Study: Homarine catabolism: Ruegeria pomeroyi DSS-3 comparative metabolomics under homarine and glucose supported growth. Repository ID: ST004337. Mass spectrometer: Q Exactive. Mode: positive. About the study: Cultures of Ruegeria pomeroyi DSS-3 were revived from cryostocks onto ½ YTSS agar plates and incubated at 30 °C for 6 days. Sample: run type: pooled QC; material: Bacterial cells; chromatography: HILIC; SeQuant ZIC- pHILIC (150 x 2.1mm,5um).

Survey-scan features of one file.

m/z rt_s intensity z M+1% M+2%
390.9399 1384 2.7e4 - - -
140.0170 1384 2.3e4 - - -
105.0744 1384 1.9e4 - - -
210.0725 1384 1.8e4 - - -
94.5460 1385 5.1e4 - - -
214.9715 1385 1.8e4 - - -
325.9603 1386 1.9e4 - - -
392.2876 1386 1.9e4 - - -
135.1018 1386 1.6e4 - - -
438.9982 1387 1.7e4 - - -
234.1337 1387 1.7e4 - - -
253.9653 1388 6.1e4 - - -
240.0223 1388 4.5e4 - - -
283.9542 1388 2.9e4 - - -
233.9806 1389 4.0e4 - - -
226.0216 1389 3.4e4 - - -
311.9663 1389 2.7e4 - - -
110.0092 1389 1.6e4 - - -
496.9175 1389 3.2e4 1 49 -
307.9564 1389 2.6e4 - - -
260.9122 1389 1.8e4 - - -
136.9464 1389 1.6e4 - - -
313.0004 1390 1.3e5 - - -
237.9875 1390 1.2e5 - - -
231.9831 1390 1.2e5 - - -
241.0189 1390 4.9e4 - - -
523.8956 1390 2.5e4 - - -
327.9437 1390 2.0e4 - - -
182.0314 1391 1.1e5 - - -
239.0215 1391 1.1e5 - - -
396.9701 1391 2.2e4 - - -
346.9502 1391 2.2e4 - - -
254.9990 1391 1.8e4 - - -
238.9509 1391 1.6e4 - - -
328.9780 1392 4.9e4 - - -
345.9419 1392 1.8e4 - - -
245.0199 1392 1.7e4 - - -
206.9342 1392 1.6e4 - - -
160.0229 1392 1.6e4 - - -
181.0478 1393 7.0e4 - - -
254.9659 1393 2.0e4 - - -
227.2480 1393 1.9e4 - - -
558.9178 1393 1.8e4 - - -
368.9580 1393 1.6e4 - - -
140.0214 1394 8.9e4 - - -
201.0391 1394 6.5e4 - - -
314.0017 1394 4.0e4 - - -
201.0303 1395 2.2e4 - - -
259.0208 1395 1.8e4 - - -
142.0485 1395 1.7e4 - - -
238.9883 1396 4.7e4 - - -
207.0729 1396 4.1e4 - - -
232.9839 1396 3.4e4 - - -
138.0276 1396 2.9e4 - - -
269.9741 1396 2.4e4 - - -
255.9626 1396 2.3e4 - - -
150.0664 1396 1.6e4 - - -
143.1068 1397 1.7e4 - - -
199.0060 1398 6.4e4 - - -
168.0439 1399 6.5e4 - - -
92.0374 1399 6.2e4 - - -
223.9867 1399 6.1e4 - - -
223.0583 1399 2.2e4 - - -
197.9721 1399 2.0e4 - - -
101.0281 1399 2.0e4 - - -
183.0286 1400 1.2e5 - - -
203.0068 1400 4.9e4 - - -
437.9967 1400 2.7e4 - - -
270.0117 1400 2.2e4 - - -
225.0208 1401 1.4e5 - - -
178.9629 1401 1.6e4 - - -
221.0173 1402 3.1e4 - - -
88.0399 1402 2.4e4 - - -
141.0140 1402 1.9e4 - - -
300.9658 1402 1.8e4 - - -
260.0101 1402 1.6e4 - - -
184.0294 1402 1.8e4 - - -
501.9139 1402 1.7e4 - - -
225.9843 1402 1.7e4 - - -
202.0858 1402 1.7e4 - - -
289.9583 1402 1.6e4 - - -
267.9766 1403 5.2e4 - - -
152.0361 1403 3.8e4 - - -
175.0537 1403 2.2e4 - - -
82.0270 1403 1.9e4 - - -
199.9963 1403 1.8e4 - - -
344.9555 1403 1.6e4 - - -
227.2458 1404 2.1e4 - - -
139.0615 1404 1.9e4 - - -
240.9859 1404 1.8e4 - - -
92.0373 1405 4.9e4 - - -
102.0135 1405 1.7e4 - - -
198.1489 1405 1.7e4 - - -
229.0725 1405 1.6e4 - - -
224.0550 1406 2.4e4 - - -
127.0754 1406 1.9e4 - - -
128.1072 1406 1.9e4 - - -
412.9476 1406 1.8e4 - - -
139.0755 1406 1.7e4 - - -
182.0238 1407 1.1e5 - - -
198.0087 1407 5.0e4 - - -
94.5472 1407 4.4e4 - - -
140.0171 1407 2.5e4 - - -
143.0109 1408 5.3e4 - - -
167.1068 1408 2.1e4 - - -
186.0544 1408 2.0e4 - - -
270.1483 1408 1.7e4 - - -
221.9870 1408 1.6e4 - - -
140.0670 1409 4.9e4 - - -
126.0917 1409 2.1e4 - - -
287.0210 1409 1.9e4 - - -
105.0744 1409 1.9e4 - - -
172.0717 1409 1.8e4 - - -
173.0811 1409 1.8e4 - - -
144.0656 1410 1.9e4 - - -
169.1224 1410 1.6e4 - - -
218.9843 1411 2.6e4 - - -
122.0716 1412 1.1e5 - - -
512.8952 1412 1.9e4 - - -
111.0395 1413 7.3e4 - - -
188.1283 1413 2.6e4 - - -
152.0391 1413 1.6e4 - - -
135.1018 1413 1.6e4 - - -
132.1021 1414 1.9e4 - - -
82.0270 1414 1.7e4 - - -
498.9153 1414 1.7e4 - - -
126.0415 1414 4.3e4 - - -
199.9496 1414 2.9e4 - - -
141.0771 1414 2.5e4 - - -
172.1163 1414 2.4e4 - - -
60.0816 1414 2.3e4 - - -
302.9983 1414 2.2e4 - - -
221.0712 1414 2.2e4 - - -
174.0011 1414 1.7e4 - - -
132.0657 1414 1.6e4 - - -
165.0639 1415 4.6e4 - - -
125.0199 1415 2.8e4 - - -
61.0513 1415 2.0e4 - - -
254.9990 1415 2.0e4 - - -
145.0608 1415 1.8e4 - - -
119.0399 1416 9.9e4 - - -
113.0601 1416 2.0e4 - - -
170.0271 1416 1.9e4 - - -
101.0282 1416 1.6e4 - - -
136.9710 1417 1.9e4 - - -
149.0597 1417 1.6e4 - - -
138.9689 1418 1.6e4 - - -
115.1234 1418 1.6e4 - - -
222.9527 1419 2.7e4 - - -
127.0504 1419 2.5e4 - - -
196.0169 1419 2.4e4 - - -
185.9407 1419 2.4e4 - - -
260.9975 1419 2.4e4 - - -
222.1125 1419 2.0e4 - - -
99.0670 1419 2.0e4 - - -
154.0863 1419 1.7e4 - - -
227.0182 1420 4.6e4 - - -
158.1177 1420 2.3e4 - - -
150.9765 1420 2.1e4 - - -
143.1067 1420 1.8e4 - - -
154.0445 1420 1.8e4 - - -
195.0880 1420 1.6e4 - - -
169.1224 1421 2.0e4 - - -
178.0230 1421 2.0e4 - - -
199.1695 1422 2.0e4 - - -
150.0915 1422 2.0e4 - - -
392.2879 1423 2.2e4 - - -
163.0754 1423 1.7e4 - - -
183.9395 1424 2.0e4 - - -
92.0375 1425 4.0e4 - - -
396.9704 1425 1.8e4 - - -
93.0220 1425 1.3e5 - - -
95.0444 1425 8.2e4 - - -
103.5511 1425 3.5e4 - - -
270.0114 1425 2.6e4 - - -
172.0968 1425 2.5e4 - - -
138.0275 1425 2.5e4 - - -
118.0617 1425 2.4e4 - - -
126.0917 1425 2.2e4 - - -
177.0770 1425 1.7e4 - - -
125.0963 1425 1.7e4 - - -
192.0619 1427 5.9e4 - - -
60.0816 1427 2.7e4 - - -
175.9900 1427 2.3e4 - - -
155.0816 1427 2.3e4 - - -
327.9437 1427 2.2e4 - - -
184.0817 1427 2.2e4 - - -
188.1281 1427 2.1e4 - - -
197.1539 1427 1.8e4 - - -
134.9991 1427 1.8e4 - - -
303.9594 1427 1.8e4 - - -
210.0724 1427 1.7e4 - - -
200.0423 1427 5.5e4 - - -
437.9966 1427 2.3e4 - - -
307.9563 1427 2.0e4 - - -
224.0547 1427 1.9e4 - - -
141.0140 1427 1.8e4 - - -
197.0170 1428 3.6e4 - - -
170.0271 1428 2.7e4 - - -
178.9628 1428 1.7e4 - - -
226.0534 1428 1.6e4 - - -
222.0575 1429 7.4e4 - - -
101.0280 1429 2.3e4 - - -
154.0613 1429 1.9e4 - - -
120.0908 1430 2.0e4 - - -
143.1069 1430 2.0e4 - - -
139.0504 1431 2.7e4 - - -
166.0502 1431 2.3e4 - - -
142.0863 1431 2.1e4 - - -
88.0399 1431 2.0e4 - - -
157.0973 1431 1.9e4 - - -
187.9782 1431 1.7e4 - - -
259.1475 1431 1.7e4 - - -
141.0771 1432 4.6e4 - - -
97.0653 1432 2.9e4 - - -
111.0809 1433 4.2e4 - - -
82.0271 1433 2.6e4 - - -
108.0579 1433 2.6e4 - - -
149.0600 1433 2.3e4 - - -
223.0583 1433 1.8e4 - - -
221.9870 1433 1.8e4 - - -
121.0763 1433 1.6e4 - - -
155.1067 1434 3.1e4 - - -
130.0501 1434 2.2e4 - - -
150.9766 1435 2.1e4 - - -
318.1123 1435 1.8e4 - - -
116.0822 1436 1.3e5 - - -
127.0750 1436 2.5e4 - - -
271.0081 1436 2.5e4 - - -
197.9721 1436 2.1e4 - - -
390.9397 1436 2.1e4 - - -
135.1019 1436 1.8e4 - - -
196.0170 1436 1.8e4 - - -
60.0674 1436 1.7e4 - - -
229.0725 1436 1.6e4 - - -
100.0874 1437 8.2e4 - - -
202.0673 1437 3.7e4 - - -
203.9935 1437 3.0e4 - - -
175.0537 1437 2.6e4 - - -
187.0565 1437 2.3e4 - - -
148.0870 1437 2.2e4 - - -
178.1227 1437 2.1e4 - - -
168.1133 1437 1.6e4 - - -
220.9197 1438 5.6e4 - - -
112.1125 1438 2.1e4 - - -
86.0971 1438 1.7e4 - - -
345.9417 1439 2.3e4 - - -
178.0231 1439 2.3e4 - - -
112.0397 1439 2.1e4 - - -
120.0560 1439 1.8e4 - - -
102.0135 1440 2.3e4 - - -
157.1225 1440 2.2e4 - - -
101.0281 1440 2.2e4 - - -
127.0754 1440 3.0e4 - - -
114.9557 1440 2.5e4 - - -
88.0399 1440 2.4e4 - - -
185.1173 1440 2.4e4 - - -
129.0913 1440 2.1e4 - - -
158.0813 1440 1.8e4 - - -
222.1126 1440 1.8e4 - - -
132.1021 1440 1.8e4 - - -
120.0239 1442 9.6e4 - - -
84.0120 1442 8.1e4 - - -
128.1072 1442 2.6e4 - - -
145.9345 1442 2.3e4 - - -
141.0139 1442 1.9e4 - - -
304.9372 1442 1.8e4 - - -
199.9495 1442 1.7e4 - - -
137.0711 1442 2.4e4 - - -
169.1224 1442 2.1e4 - - -
154.0863 1442 1.8e4 - - -
94.5473 1443 3.7e4 - - -
99.0409 1443 3.3e4 - - -
154.0613 1443 2.4e4 - - -
161.9989 1443 1.8e4 - - -
124.0375 1444 4.4e4 - - -
122.5475 1444 3.9e4 - - -
109.1016 1444 3.8e4 - - -
498.9504 1444 1.6e4 - - -
198.1489 1445 2.4e4 - - -
240.1426 1445 2.0e4 - - -
186.0543 1446 2.1e4 - - -
197.9722 1446 1.9e4 - - -
74.0438 1446 1.8e4 - - -
127.0504 1447 3.6e4 - - -
202.0858 1447 3.2e4 - - -
171.0436 1447 2.3e4 - - -
107.0608 1447 2.3e4 - - -
89.0797 1447 2.2e4 - - -
111.0395 1448 1.1e5 - - -
61.0508 1448 3.9e4 - - -
125.0905 1448 3.2e4 - - -
145.0973 1448 2.9e4 - - -
123.0807 1448 2.8e4 - - -
101.0281 1448 2.4e4 - - -
204.1237 1448 1.9e4 - - -
143.1068 1449 3.0e4 - - -
158.1541 1449 2.2e4 - - -
172.0970 1449 2.0e4 - - -
123.0667 1450 2.7e4 - - -
77.0394 1450 2.4e4 - - -
107.0859 1450 2.2e4 - - -
175.0537 1451 2.6e4 - - -
101.0281 1451 2.5e4 - - -
142.0864 1451 2.3e4 - - -
254.9990 1451 2.2e4 - - -
112.0560 1452 4.5e4 - - -
110.0091 1452 2.7e4 - - -
144.1020 1452 2.7e4 - - -
170.0272 1452 2.6e4 - - -
173.0810 1452 1.9e4 - - -
127.0502 1453 5.1e4 - - -
216.0953 1453 4.1e4 - - -
170.1177 1453 3.9e4 - - -
91.0548 1453 3.5e4 - - -
144.0519 1453 3.0e4 - - -
157.1225 1453 3.0e4 - - -
155.0816 1453 2.9e4 - - -
199.1694 1453 2.5e4 - - -
120.0559 1453 2.2e4 - - -
226.1802 1453 2.2e4 - - -
148.0870 1453 2.2e4 - - -
199.1190 1453 2.1e4 - - -
123.0749 1453 2.0e4 - - -
60.0816 1453 1.9e4 - - -
287.0211 1454 2.8e4 - - -
187.0566 1454 2.6e4 - - -
105.0744 1454 2.5e4 - - -
175.9901 1454 2.4e4 - - -
112.0954 1454 2.2e4 - - -
154.9479 1455 6.5e4 - - -
160.0126 1455 3.8e4 - - -
101.0602 1455 2.2e4 - - -
130.1593 1455 2.1e4 - - -
177.0263 1455 2.0e4 - - -
150.0663 1455 2.9e4 - - -
138.0276 1455 2.7e4 - - -
259.1475 1455 2.6e4 - - -
113.0601 1455 2.4e4 - - -
234.1338 1455 2.4e4 - - -
100.0592 1455 2.1e4 - - -
149.0598 1455 2.0e4 - - -
150.1278 1455 2.0e4 - - -
134.0126 1456 8.1e4 - - -
311.9664 1456 2.9e4 - - -
221.0175 1456 2.6e4 - - -
152.1282 1456 1.9e4 - - -
141.0140 1456 1.8e4 - - -
183.1017 1457 3.4e4 - - -
232.9839 1457 2.9e4 - - -
145.0973 1457 2.7e4 - - -
125.0199 1457 2.7e4 - - -
289.9843 1457 2.5e4 - - -
98.9908 1457 2.5e4 - - -
129.1218 1457 2.4e4 - - -
101.9847 1458 3.9e4 - - -
304.2484 1458 2.5e4 - - -
174.0011 1458 2.3e4 - - -
128.0457 1459 4.0e4 - - -
156.9828 1459 3.6e4 - - -
301.9521 1459 1.8e4 - - -
95.0190 1460 7.4e4 - - -
314.9979 1460 4.5e4 - - -
179.9969 1460 3.7e4 - - -
171.1381 1460 2.6e4 - - -
84.0644 1460 2.5e4 - - -
283.9540 1460 2.2e4 - - -
127.0754 1461 3.6e4 - - -
155.1068 1461 3.0e4 - - -
392.2871 1461 2.8e4 - - -
260.9975 1461 2.4e4 - - -
271.0082 1461 2.2e4 - - -
123.3921 1461 1.7e4 - - -
120.0239 1462 1.1e5 - - -
100.0398 1462 8.4e4 - - -
173.0010 1462 1.7e4 - - -
102.5360 1462 1.6e4 - - -
284.9882 1463 6.0e4 - - -
125.0963 1463 2.7e4 - - -
128.1073 1463 2.7e4 - - -
179.0107 1463 2.3e4 - - -
95.0444 1464 8.2e4 - - -
143.0928 1464 2.9e4 - - -
146.0813 1464 2.3e4 - - -
153.0660 1464 2.3e4 - - -
184.0293 1464 2.1e4 - - -
151.0715 1464 2.0e4 - - -
229.0721 1464 1.6e4 - - -
124.0041 1465 4.6e4 - - -
198.0012 1465 3.6e4 - - -
157.1086 1465 2.7e4 - - -
307.9564 1465 2.6e4 - - -
124.0375 1466 4.4e4 - - -
174.1126 1466 3.1e4 - - -
256.1656 1466 2.4e4 - - -
99.5317 1467 5.7e4 - - -
97.0655 1467 2.6e4 - - -
175.9901 1467 1.8e4 - - -
60.0537 1467 1.7e4 - - -
101.0282 1467 2.6e4 - - -
